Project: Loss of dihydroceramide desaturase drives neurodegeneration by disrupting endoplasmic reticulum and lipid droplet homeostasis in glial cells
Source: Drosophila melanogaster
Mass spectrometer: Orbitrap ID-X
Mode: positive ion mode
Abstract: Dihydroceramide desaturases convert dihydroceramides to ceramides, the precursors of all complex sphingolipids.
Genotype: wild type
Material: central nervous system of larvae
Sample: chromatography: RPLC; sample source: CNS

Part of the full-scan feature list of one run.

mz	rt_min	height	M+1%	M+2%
393.210	1.38	2.0e5	23	-
350.196	1.38	7.7e4	27	-
349.183	1.39	3.3e5	14	-
541.262	1.39	2.6e5	-	-
432.280	1.39	2.0e5	-	-
388.254	1.39	1.4e5	16	-
248.222	1.39	1.2e5	-	-
629.314	1.39	1.1e5	-	-
344.228	1.39	1.0e5	-	-
498.239	1.39	7.9e4	-	-
673.341	1.39	7.4e4	-	-
270.978	1.39	6.3e4	-	-
327.201	1.39	5.8e4	-	-
217.098	1.39	5.2e4	-	-
217.110	1.39	4.6e4	-	-
450.019	1.39	4.5e4	-	-
238.863	1.39	4.5e4	-	-
371.228	1.40	4.6e4	-	-
260.115	1.40	5.4e4	-	-
300.202	1.41	2.4e5	12	-
287.127	1.41	1.3e5	14	-
256.175	1.41	6.5e4	-	-
542.266	1.41	6.1e4	-	-
291.141	1.41	5.1e4	-	-
320.115	1.41	4.4e4	-	-
240.181	1.43	1.5e5	11	-
216.015	1.43	8.1e4	-	-
351.142	1.43	6.1e4	-	-
630.318	1.43	4.6e4	-	-
385.274	1.45	1.6e5	-	-
768.537	1.45	1.2e5	41	14
303.120	1.49	2.4e5	-	-
291.120	1.49	2.2e5	12	-
233.097	1.49	1.1e5	-	-
247.094	1.49	9.6e4	-	-
236.909	1.49	7.8e4	-	-
258.891	1.49	7.6e4	-	-
255.085	1.49	6.7e4	-	-
335.147	1.49	6.4e4	13	-
322.887	1.49	5.0e4	-	-
275.089	1.49	4.5e4	-	-
303.141	1.49	4.5e4	-	-
352.898	1.49	4.3e4	-	-
637.346	1.50	4.9e4	41	-
556.367	1.51	8.8e4	-	-
253.165	1.51	6.9e4	11	-
280.873	1.51	6.6e4	-	-
282.191	1.51	6.1e4	-	-
384.858	1.51	5.1e4	-	-
328.233	1.52	9.7e4	15	-
319.115	1.52	7.9e4	-	-
300.199	1.53	2.8e5	36	-
330.228	1.53	3.1e5	19	-
228.232	1.53	2.9e5	-	-
555.364	1.53	2.9e5	-	-
284.207	1.53	2.7e5	-	-
348.210	1.53	2.5e5	23	-
782.553	1.53	2.1e5	42	12
349.162	1.53	2.0e5	12	6
351.243	1.53	1.6e5	-	-
261.110	1.53	1.4e5	9	-
275.147	1.53	1.2e5	13	-
245.136	1.53	1.0e5	-	-
278.186	1.53	9.2e4	-	-
504.348	1.53	9.1e4	21	-
287.147	1.53	7.8e4	-	-
643.417	1.53	7.7e4	-	-
223.154	1.53	7.5e4	-	-
273.131	1.53	6.6e4	-	-
289.105	1.53	6.4e4	-	-
868.553	1.53	6.0e4	-	-
388.242	1.53	5.5e4	26	-
333.188	1.53	5.2e4	-	-
499.401	1.53	4.6e4	-	-
434.780	1.54	8.0e4	54	-
267.180	1.56	1.8e5	-	-
243.120	1.56	1.5e5	9	-
416.228	1.56	1.4e5	-	-
312.238	1.56	1.0e5	16	-
253.239	1.56	9.6e4	13	-
351.578	1.56	9.5e4	47	-
230.081	1.56	8.2e4	-	-
235.098	1.56	7.7e4	-	-
567.364	1.56	6.7e4	24	-
358.259	1.56	6.2e4	-	-
527.866	1.56	5.3e4	-	-
229.236	1.56	4.5e4	-	-
400.832	1.56	4.5e4	-	-
1051.715	1.56	2.0e5	68	26
460.254	1.56	5.6e4	21	-
238.201	1.56	4.5e4	-	-
225.207	1.59	1.9e5	-	-
378.850	1.59	7.9e4	-	-
212.082	1.60	4.7e4	-	-
327.073	1.61	1.6e5	16	7
316.238	1.61	1.1e5	17	-
204.059	1.61	4.8e4	-	-
289.141	1.62	1.1e5	11	8
462.242	1.62	4.6e4	34	-
419.775	1.62	3.3e5	51	-
838.542	1.62	1.4e5	44	13
414.249	1.62	1.1e5	19	-
513.809	1.62	6.7e4	52	-
918.545	1.62	5.1e4	50	27
307.207	1.62	4.5e4	32	-
278.092	1.62	4.3e4	-	-
574.286	1.64	5.9e4	30	-
334.238	1.65	1.8e5	23	-
355.915	1.65	8.2e4	60	-
1065.730	1.65	6.5e4	68	26
456.837	1.66	1.1e5	-	-
294.861	1.66	5.5e4	-	-
576.369	1.67	7.3e4	75	-
699.406	1.68	1.6e5	36	10
362.876	1.68	1.2e5	-	-
434.855	1.68	1.2e5	-	-
340.894	1.68	8.6e4	-	-
743.432	1.68	8.0e4	43	-
478.819	1.68	5.8e4	-	-
331.209	1.69	2.2e5	18	-
309.227	1.69	7.7e4	17	-
560.822	1.69	6.2e4	-	-
347.183	1.69	5.1e4	-	-
226.180	1.69	4.9e4	-	-
354.285	1.69	4.4e4	-	-
582.804	1.69	4.3e4	-	-
296.243	1.71	2.0e5	15	-
251.185	1.71	1.9e5	14	-
207.159	1.72	8.7e4	11	-
252.217	1.72	7.7e4	11	-
229.141	1.72	5.0e4	-	-
269.136	1.74	1.7e5	14	-
358.228	1.74	9.2e4	24	-
292.212	1.75	1.5e5	15	-
598.374	1.75	1.1e5	38	8
263.093	1.76	5.1e4	18	-
315.178	1.76	4.5e4	18	-
273.102	1.78	3.3e5	21	-
389.251	1.78	4.5e4	-	-
254.081	1.80	5.3e4	-	-
600.432	1.82	5.6e4	65	-
578.419	1.82	5.3e4	70	-
622.445	1.82	5.1e4	57	-
556.406	1.82	4.5e4	61	-
462.845	1.84	1.1e5	-	-
531.408	1.84	5.8e4	28	-
632.801	1.84	4.7e4	-	-
291.113	1.85	5.1e4	23	-
372.243	1.86	1.6e5	29	-
440.863	1.88	2.6e5	-	-
228.196	1.88	1.1e5	15	-
428.037	1.88	7.6e4	-	-
267.001	1.88	3.0e5	11	45
475.067	1.88	8.0e4	28	-
508.003	1.88	4.6e4	-	-
442.337	1.88	4.5e4	32	-
221.074	1.91	9.5e4	13	-
407.136	1.91	9.3e4	25	-
588.837	1.91	5.8e4	-	-
301.199	1.91	5.2e4	-	-
263.121	1.91	4.4e4	16	-
448.796	1.92	1.8e5	50	-
896.584	1.92	1.3e5	47	18
636.432	1.92	8.7e4	38	-
203.064	1.92	6.8e4	-	-
610.819	1.92	5.9e4	-	-
249.069	1.92	5.7e4	14	-
271.123	1.92	5.4e4	-	-
620.437	1.92	5.2e4	34	-
592.405	1.93	2.1e5	34	7
561.364	1.93	1.2e5	20	-
629.453	1.93	8.3e4	48	-
651.466	1.93	6.4e4	74	-
226.217	1.93	1.6e5	15	-
445.636	1.93	8.6e4	13	-
412.873	1.93	6.5e4	-	-
576.411	1.94	1.4e5	33	9
607.440	1.94	6.4e4	75	-
279.093	1.95	9.0e4	22	-
563.413	1.95	7.4e4	48	-
561.866	1.95	6.5e4	37	-
585.426	1.95	6.3e4	61	-
532.384	1.96	3.1e5	30	-
509.309	1.96	5.8e4	27	-
541.400	1.96	5.7e4	64	-
460.327	1.97	2.1e5	24	5
406.855	1.97	4.6e4	-	-
444.332	1.98	9.3e4	28	-
491.796	1.98	5.2e4	-	-
380.264	1.99	1.2e5	19	-
352.233	1.99	8.2e4	19	-
502.316	1.99	6.6e4	34	-
460.269	2.00	2.2e5	29	4
415.212	2.00	1.2e5	27	-
357.215	2.00	1.2e5	39	-
638.809	2.00	1.0e5	-	-
1165.746	2.00	1.7e5	-	-
297.106	2.00	1.0e5	13	-
667.950	2.00	8.9e4	37	-
445.971	2.00	6.7e4	52	-
389.254	2.02	1.8e5	79	-
1166.749	2.02	1.2e5	37	10
668.452	2.03	7.1e4	-	-
299.121	2.05	2.9e5	18	6
281.111	2.05	2.5e5	18	5
246.243	2.06	9.6e4	15	-
680.486	2.06	4.6e4	87	-
658.474	2.08	6.5e4	72	-
394.280	2.09	1.1e5	19	-
592.434	2.09	6.8e4	59	-
636.461	2.09	6.8e4	74	-
366.249	2.09	6.0e4	20	-
548.408	2.10	4.3e4	22	-
614.447	2.11	7.5e4	63	-
570.421	2.11	5.9e4	62	-
277.083	2.14	5.0e4	16	-
346.222	2.16	2.5e5	19	-
281.138	2.17	2.1e5	15	-
437.194	2.17	1.9e5	28	-
397.201	2.17	1.2e5	30	-
318.191	2.17	1.1e5	20	-
474.285	2.17	9.7e4	32	-
295.118	2.17	9.5e4	24	-
301.165	2.17	4.7e4	-	-
453.168	2.17	3.0e5	26	5
473.265	2.17	1.9e5	29	-
846.442	2.17	8.2e4	61	16
529.327	2.17	7.9e4	32	-
446.254	2.17	6.2e4	26	-
558.421	2.20	5.7e4	38	-
214.253	2.20	5.0e4	-	-
463.246	2.20	4.9e4	28	-
507.272	2.25	2.2e5	24	5
529.254	2.25	8.3e4	29	-
687.495	2.25	6.7e4	72	-
472.291	2.25	6.0e4	24	-
709.508	2.25	5.3e4	69	-
552.330	2.25	4.7e4	30	-
573.280	2.26	2.3e5	-	-
596.356	2.26	1.4e5	33	7
665.481	2.27	7.6e4	70	-
617.306	2.28	3.0e5	31	7
920.534	2.28	2.1e5	47	17
643.468	2.28	7.9e4	91	-
599.442	2.28	7.6e4	59	-
964.560	2.28	5.4e4	59	18
577.429	2.28	5.2e4	56	-
660.791	2.28	5.2e4	-	-
677.306	2.28	5.0e4	37	-
904.539	2.28	4.6e4	55	-
633.280	2.28	4.6e4	37	-
616.827	2.29	1.5e5	-	-
621.455	2.29	9.3e4	54	-
793.411	2.29	7.3e4	43	-
574.283	2.29	5.9e4	-	-
771.429	2.29	3.2e5	37	11
661.332	2.29	2.8e5	32	7
721.333	2.29	5.6e4	37	-
555.416	2.29	5.1e4	64	-
859.482	2.29	4.6e4	49	-
816.487	2.31	2.1e5	44	13
705.359	2.31	1.9e5	39	8
749.385	2.31	1.2e5	37	-
815.455	2.31	9.7e4	38	11
860.513	2.31	9.3e4	45	-
765.359	2.31	5.7e4	37	-
837.437	2.31	5.4e4	38	-
809.385	2.31	4.6e4	42	-
488.314	2.33	7.6e4	38	-
432.251	2.34	2.4e5	21	-
387.193	2.34	2.1e5	21	-
474.298	2.34	7.9e4	27	-
502.316	2.38	2.3e5	33	5
516.332	2.38	8.3e4	32	-
488.301	2.38	8.2e4	-	-
616.463	2.38	5.3e4	32	-
416.215	2.40	2.4e5	-	-
353.107	2.42	4.6e4	24	-
539.367	2.42	4.3e4	73	-
716.516	2.45	4.7e4	81	-
517.353	2.45	4.5e4	59	-
694.503	2.46	5.9e4	32	-
672.489	2.49	6.1e4	75	-
695.004	2.49	4.6e4	-	-
650.476	2.50	6.1e4	81	-
606.450	2.50	4.9e4	66	-
628.463	2.50	6.1e4	62	-
590.385	2.56	1.4e5	84	-
884.594	2.56	4.6e4	45	15
1179.762	2.56	4.3e4	-	-
554.390	2.56	5.1e4	36	-
526.359	2.58	2.6e5	25	5
840.568	2.59	5.0e4	57	17
531.408	2.61	4.8e4	29	-
245.111	2.62	3.1e5	14	4
796.542	2.62	5.6e4	45	16
511.414	2.64	4.9e4	-	-
482.332	2.67	6.8e4	30	-
752.515	2.67	4.8e4	42	-
540.374	2.72	2.6e5	32	6
256.300	2.72	9.1e4	19	-
568.406	2.72	5.8e4	34	-
723.523	2.73	4.5e4	82	-
701.510	2.74	4.7e4	89	-
531.408	2.77	5.7e4	-	-
679.497	2.77	5.1e4	71	-
657.484	2.77	4.4e4	84	-
339.153	2.77	4.6e4	21	-
482.369	2.78	6.4e4	30	-
496.348	2.83	6.2e4	23	-
372.311	2.83	2.0e5	19	-
725.468	2.83	1.9e5	16	-
266.150	2.83	6.4e4	14	-
476.277	2.83	6.2e4	19	-
724.966	2.86	2.1e5	44	5
483.647	2.86	1.4e5	87	-
484.306	2.86	8.0e4	34	-
442.259	2.86	6.4e4	32	-
478.236	2.90	8.8e4	28	29
520.283	2.91	6.7e4	30	31
433.178	2.91	5.1e4	27	31
583.393	2.94	5.5e4	63	-
452.322	2.94	1.7e5	24	-
480.353	2.94	1.4e5	25	-
561.380	2.95	1.1e5	66	-
580.272	2.95	9.6e4	28	9
1104.725	2.95	4.4e4	58	22
494.324	3.00	6.3e4	24	-
476.277	3.00	4.4e4	32	-
539.366	3.00	2.2e5	60	-
1060.699	3.00	1.2e5	64	22
766.495	3.02	2.3e5	38	11
1018.679	3.02	5.6e4	-	-
1016.672	3.04	2.8e5	55	-
898.573	3.06	5.1e4	58	19
750.500	3.06	5.7e4	-	-
509.356	3.06	4.7e4	57	-
1000.678	3.07	8.5e4	53	25
854.547	3.07	8.3e4	59	-
486.827	3.07	4.5e4	43	-
399.330	3.09	1.7e5	-	-
706.474	3.09	1.3e5	-	-
616.463	3.11	6.7e4	42	-
707.477	3.11	4.9e4	25	-
662.448	3.12	2.6e5	39	10
956.651	3.12	2.3e5	55	12
810.521	3.12	1.3e5	45	12
572.437	3.12	8.4e4	-	-
464.814	3.12	8.4e4	60	-
949.550	3.12	7.0e4	40	17
540.411	3.12	6.6e4	31	-
639.372	3.12	6.2e4	42	-
933.576	3.12	4.8e4	44	-
655.346	3.12	4.7e4	39	-
567.364	3.13	1.2e5	39	-
562.395	3.13	5.8e4	34	-
531.408	3.14	4.8e4	35	-
905.523	3.15	1.2e5	41	-
889.549	3.15	6.0e4	48	-
442.801	3.16	7.0e4	52	-
611.319	3.16	5.9e4	40	-
595.345	3.17	9.5e4	31	9
198.953	3.17	9.0e4	-	-
518.369	3.17	8.1e4	42	-
861.497	3.19	2.8e5	-	-
845.523	3.19	2.0e5	47	-
910.646	3.19	7.3e4	-	-
551.319	3.22	2.8e5	43	7
494.324	3.22	2.3e5	19	-
484.385	3.22	2.2e5	-	-
528.411	3.22	1.8e5	25	-
862.500	3.22	1.6e5	-	-
567.293	3.22	1.3e5	37	-
796.497	3.22	8.5e4	-	-
474.343	3.22	8.3e4	34	-
523.267	3.22	8.1e4	31	-
305.168	3.22	7.5e4	19	-
572.416	3.22	7.4e4	32	-
660.489	3.22	7.3e4	-	-
750.500	3.22	6.6e4	64	-
867.623	3.22	5.9e4	-	-
512.416	3.22	5.8e4	-	-
429.301	3.22	5.6e4	-	-
867.579	3.22	4.9e4	-	-
558.400	3.22	4.8e4	-	-
707.477	3.22	4.7e4	-	-
866.620	3.24	7.7e4	-	-
823.552	3.24	7.0e4	-	-
852.604	3.24	5.1e4	46	-
801.497	3.24	2.3e5	49	15
532.375	3.24	7.4e4	-	-
458.348	3.24	4.8e4	-	-
800.553	3.25	8.0e4	10	-
531.408	3.26	1.4e5	-	-
732.553	3.26	4.5e4	-	-
463.267	3.27	1.8e5	26	-
752.555	3.27	1.3e5	45	-
528.390	3.27	7.0e4	33	-
753.552	3.27	4.9e4	-	-
752.475	3.27	1.2e5	-	-
